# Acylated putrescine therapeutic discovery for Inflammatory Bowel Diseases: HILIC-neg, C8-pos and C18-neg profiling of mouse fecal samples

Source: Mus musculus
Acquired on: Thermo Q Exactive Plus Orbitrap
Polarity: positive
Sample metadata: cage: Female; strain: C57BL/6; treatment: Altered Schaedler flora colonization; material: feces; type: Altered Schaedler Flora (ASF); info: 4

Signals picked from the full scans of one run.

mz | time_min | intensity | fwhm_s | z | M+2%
439.355 | 6.92 | 2.6e5 | 6 | - | -
586.677 | 6.92 | 2.1e5 | 3 | - | -
639.139 | 6.92 | 4.1e5 | 7 | - | -
564.664 | 6.93 | 2.3e5 | 6 | - | -
663.480 | 6.93 | 2.3e5 | 7 | - | -
761.883 | 6.93 | 1.9e5 | 6 | - | -
625.133 | 6.93 | 2.4e5 | 7 | - | -
624.464 | 6.95 | 3.7e5 | 7 | 3 | -
639.808 | 6.95 | 2.7e5 | 7 | - | -
610.457 | 6.95 | 2.2e5 | 8 | - | -
746.539 | 6.95 | 2.2e5 | 8 | 3 | -
575.670 | 6.95 | 2.1e5 | 5 | - | -
609.788 | 6.97 | 4.2e5 | 7 | 3 | -
516.478 | 6.97 | 2.4e5 | 4 | 1 | -
397.347 | 6.99 | 9.6e5 | 4 | 1 | -
400.379 | 6.99 | 4.2e5 | 5 | 1 | -
731.864 | 6.99 | 2.6e5 | 7 | 3 | -
682.578 | 6.99 | 2.3e5 | 5 | 1 | -
419.329 | 6.99 | 2.1e5 | 4 | - | -
648.470 | 6.99 | 2.0e5 | 8 | 3 | -
634.462 | 6.99 | 1.9e5 | 8 | - | -
553.657 | 6.99 | 2.0e5 | 7 | - | -
717.188 | 7.00 | 3.3e5 | 6 | 3 | -
633.795 | 7.00 | 2.5e5 | 7 | 3 | -
883.654 | 7.00 | 2.2e5 | 9 | 2 | -
542.400 | 7.01 | 1.9e5 | 4 | - | -
595.448 | 7.01 | 4.1e5 | 8 | 3 | -
615.369 | 7.01 | 2.2e5 | 9 | 1 | -
393.334 | 7.01 | 6.1e5 | 4 | 1 | -
814.527 | 7.01 | 5.9e5 | 4 | 1 | 14
617.418 | 7.01 | 4.6e5 | 4 | 1 | -
619.454 | 7.01 | 2.2e5 | 6 | - | -
612.194 | 7.01 | 2.1e5 | 5 | 2 | -
399.399 | 7.02 | 2.9e5 | 4 | 1 | -
579.463 | 7.02 | 2.9e5 | 4 | - | -
938.780 | 7.02 | 2.0e5 | 4 | 1 | -
595.113 | 7.02 | 3.8e5 | 7 | - | -
702.513 | 7.02 | 3.6e5 | 7 | 3 | -
862.141 | 7.02 | 2.6e5 | 9 | - | -
405.313 | 7.02 | 1.9e5 | 5 | 1 | -
383.331 | 7.03 | 1.1e6 | 5 | 1 | -
421.383 | 7.03 | 6.8e5 | 5 | 1 | -
688.172 | 7.03 | 4.8e5 | 7 | - | -
717.857 | 7.03 | 2.8e5 | 7 | - | -
488.447 | 7.03 | 2.1e5 | 5 | 1 | -
396.353 | 7.03 | 1.1e6 | 4 | - | -
580.772 | 7.03 | 3.6e5 | 9 | 3 | -
619.120 | 7.04 | 2.0e5 | 8 | - | -
390.394 | 7.04 | 9.7e5 | 4 | 1 | -
565.762 | 7.04 | 7.4e5 | 10 | 1 | -
673.831 | 7.04 | 3.2e5 | 7 | - | -
608.432 | 7.04 | 3.2e5 | 4 | 1 | -
580.438 | 7.05 | 4.0e5 | 9 | - | -
692.469 | 7.05 | 3.1e5 | 5 | 1 | -
688.506 | 7.05 | 3.1e5 | 7 | - | -
861.639 | 7.05 | 2.5e5 | 9 | - | -
839.627 | 7.05 | 6.0e5 | 8 | 2 | -
566.097 | 7.06 | 6.6e5 | 10 | 3 | -
371.400 | 7.06 | 5.5e5 | 4 | 1 | -
687.837 | 7.06 | 4.7e5 | 7 | - | -
575.423 | 7.06 | 3.6e5 | 5 | 1 | -
505.404 | 7.06 | 3.5e5 | 4 | - | -
600.937 | 7.06 | 2.0e5 | 6 | - | -
447.383 | 7.06 | 2.0e5 | 5 | 1 | -
553.441 | 7.06 | 1.9e5 | 5 | 1 | -
673.162 | 7.06 | 4.6e5 | 7 | 3 | -
464.410 | 7.06 | 3.6e5 | 4 | 1 | -
659.155 | 7.06 | 3.5e5 | 7 | - | -
469.366 | 7.07 | 3.6e5 | 4 | 1 | -
934.642 | 7.07 | 7.8e5 | 4 | 1 | 22
939.597 | 7.07 | 6.4e5 | 3 | 1 | -
955.571 | 7.07 | 3.0e5 | 3 | 1 | -
697.503 | 7.08 | 2.1e5 | 5 | - | -
658.487 | 7.09 | 4.9e5 | 9 | 3 | -
601.188 | 7.09 | 2.8e5 | 6 | - | -
590.181 | 7.09 | 2.6e5 | 5 | 2 | -
590.431 | 7.09 | 2.3e5 | 4 | - | -
780.562 | 7.09 | 2.0e5 | 8 | 3 | -
766.556 | 7.09 | 2.0e5 | 6 | - | -
643.811 | 7.10 | 5.6e5 | 9 | 1 | -
519.360 | 7.10 | 1.9e5 | 48 | - | -
409.347 | 7.10 | 2.7e5 | 7 | - | -
765.886 | 7.11 | 2.5e5 | 7 | 3 | -
517.482 | 7.12 | 5.9e5 | 4 | 1 | -
644.146 | 7.12 | 5.3e5 | 9 | 3 | -
751.211 | 7.12 | 2.5e5 | 8 | 3 | -
579.174 | 7.12 | 2.5e5 | 6 | - | -
578.924 | 7.12 | 2.0e5 | 6 | 2 | -
629.136 | 7.12 | 5.3e5 | 9 | 3 | -
736.870 | 7.12 | 3.8e5 | 8 | - | -
682.827 | 7.12 | 2.0e5 | 6 | - | -
498.347 | 7.13 | 3.9e5 | 10 | 1 | -
503.302 | 7.13 | 2.7e5 | 11 | - | -
567.917 | 7.13 | 2.3e5 | 7 | - | -
546.155 | 7.14 | 2.1e5 | 7 | - | -
667.818 | 7.14 | 1.9e5 | 5 | 3 | -
522.393 | 7.14 | 2.3e5 | 4 | 1 | -
935.188 | 7.14 | 2.1e5 | 8 | - | -
467.387 | 7.14 | 3.0e5 | 4 | 1 | -
399.384 | 7.14 | 2.0e5 | 4 | - | -
546.404 | 7.14 | 1.9e5 | 7 | - | -
614.461 | 7.15 | 5.2e5 | 10 | - | -
557.161 | 7.15 | 2.5e5 | 6 | - | -
421.366 | 7.16 | 9.4e5 | 4 | 1 | -
397.416 | 7.16 | 5.0e5 | 4 | 1 | -
629.805 | 7.16 | 3.1e5 | 9 | - | -
736.535 | 7.16 | 3.1e5 | 8 | 1 | -
416.410 | 7.16 | 2.6e5 | 5 | 1 | -
737.205 | 7.16 | 2.5e5 | 8 | - | -
614.795 | 7.16 | 5.6e5 | 8 | - | -
722.195 | 7.16 | 4.6e5 | 7 | - | -
722.529 | 7.16 | 3.0e5 | 7 | - | -
568.168 | 7.16 | 2.3e5 | 7 | - | -
556.910 | 7.16 | 2.1e5 | 6 | - | -
615.129 | 7.17 | 3.0e5 | 8 | - | -
439.355 | 7.17 | 3.3e5 | 4 | 1 | -
912.674 | 7.17 | 2.3e5 | 8 | 2 | -
653.142 | 7.17 | 2.2e5 | 7 | 3 | -
638.467 | 7.17 | 2.2e5 | 9 | - | -
535.148 | 7.18 | 2.0e5 | 7 | - | -
453.370 | 7.18 | 3.9e5 | 10 | - | -
637.711 | 7.18 | 1.9e5 | 5 | 2 | -
707.520 | 7.19 | 5.2e5 | 7 | 3 | -
582.546 | 7.19 | 5.2e5 | 3 | 1 | -
721.860 | 7.19 | 4.2e5 | 8 | - | -
585.778 | 7.19 | 5.0e5 | 10 | - | -
524.141 | 7.19 | 2.4e5 | 6 | - | -
626.704 | 7.19 | 2.1e5 | 6 | - | -
693.512 | 7.19 | 2.0e5 | 6 | - | -
407.329 | 7.20 | 1.2e6 | 4 | 1 | -
599.785 | 7.20 | 5.2e5 | 8 | 1 | -
600.452 | 7.20 | 4.9e5 | 10 | - | -
615.443 | 7.20 | 1.9e5 | 6 | 2 | -
433.409 | 7.20 | 5.3e5 | 4 | - | -
693.178 | 7.20 | 4.0e5 | 7 | - | -
545.904 | 7.20 | 2.2e5 | 6 | - | -
534.897 | 7.20 | 2.1e5 | 6 | - | -
707.185 | 7.21 | 4.4e5 | 7 | - | -
453.334 | 7.21 | 3.5e5 | 5 | - | -
446.421 | 7.21 | 2.8e5 | 4 | 1 | -
615.698 | 7.21 | 2.3e5 | 7 | - | -
814.919 | 7.21 | 2.3e5 | 3 | - | -
585.445 | 7.22 | 8.4e5 | 10 | - | -
692.509 | 7.22 | 5.2e5 | 8 | - | -
397.368 | 7.22 | 4.8e5 | 3 | 1 | -
600.119 | 7.22 | 4.7e5 | 9 | - | -
650.443 | 7.22 | 2.9e5 | 4 | - | -
891.162 | 7.22 | 2.9e5 | 9 | - | -
552.429 | 7.22 | 4.1e5 | 5 | 1 | -
868.648 | 7.22 | 6.2e5 | 9 | 2 | -
397.383 | 7.22 | 2.4e5 | 4 | 1 | -
604.691 | 7.23 | 2.7e5 | 6 | 2 | -
397.347 | 7.23 | 6.8e5 | 4 | 1 | -
692.844 | 7.23 | 5.8e5 | 8 | - | -
585.110 | 7.24 | 9.1e5 | 9 | 1 | -
890.660 | 7.24 | 2.4e5 | 9 | - | -
604.942 | 7.24 | 2.1e5 | 6 | - | -
785.234 | 7.24 | 2.0e5 | 8 | - | -
677.834 | 7.24 | 5.4e5 | 8 | 1 | -
569.417 | 7.24 | 4.0e5 | 3 | 1 | -
869.651 | 7.24 | 3.4e5 | 9 | - | -
785.903 | 7.25 | 2.5e5 | 6 | - | -
593.685 | 7.25 | 2.8e5 | 7 | 2 | -
678.168 | 7.26 | 6.7e5 | 8 | 3 | -
593.435 | 7.26 | 2.2e5 | 6 | 2 | -
785.568 | 7.26 | 2.8e5 | 8 | - | -
771.227 | 7.26 | 2.4e5 | 8 | - | -
478.426 | 7.27 | 4.8e5 | 4 | 1 | -
682.449 | 7.27 | 3.6e5 | 4 | 1 | -
582.427 | 7.27 | 2.8e5 | 6 | 2 | -
599.447 | 7.27 | 7.2e5 | 7 | - | -
663.159 | 7.27 | 6.7e5 | 7 | 3 | -
568.428 | 7.28 | 1.1e6 | 8 | - | -
648.818 | 7.28 | 7.8e5 | 8 | 3 | -
653.454 | 7.28 | 3.6e5 | 9 | 1 | -
770.558 | 7.28 | 3.0e5 | 6 | 3 | -
963.707 | 7.28 | 2.0e5 | 7 | 2 | -
756.217 | 7.29 | 4.7e5 | 7 | - | -
648.483 | 7.30 | 7.2e5 | 9 | - | -
469.330 | 7.30 | 5.4e5 | 5 | 1 | -
582.678 | 7.30 | 3.2e5 | 5 | - | -
571.923 | 7.30 | 2.0e5 | 7 | - | -
447.347 | 7.30 | 9.6e5 | 5 | 1 | -
755.883 | 7.30 | 3.6e5 | 7 | - | -
571.672 | 7.30 | 3.1e5 | 7 | - | -
942.196 | 7.31 | 2.3e5 | 10 | - | -
634.142 | 7.31 | 7.6e5 | 9 | - | -
571.421 | 7.31 | 2.2e5 | 6 | - | -
649.486 | 7.32 | 2.5e5 | 7 | - | -
741.207 | 7.32 | 4.5e5 | 7 | 3 | -
549.658 | 7.32 | 3.3e5 | 6 | - | -
252.046 | 7.32 | 2.6e5 | 34 | - | -
834.266 | 7.32 | 1.9e5 | 8 | - | -
633.808 | 7.33 | 7.6e5 | 9 | 1 | -
409.347 | 7.33 | 6.2e5 | 5 | 1 | -
634.477 | 7.33 | 4.4e5 | 8 | - | -
756.552 | 7.33 | 3.0e5 | 7 | - | -
646.427 | 7.33 | 3.0e5 | 4 | 1 | -
560.415 | 7.33 | 2.5e5 | 7 | 2 | -
560.665 | 7.34 | 3.0e5 | 7 | - | -
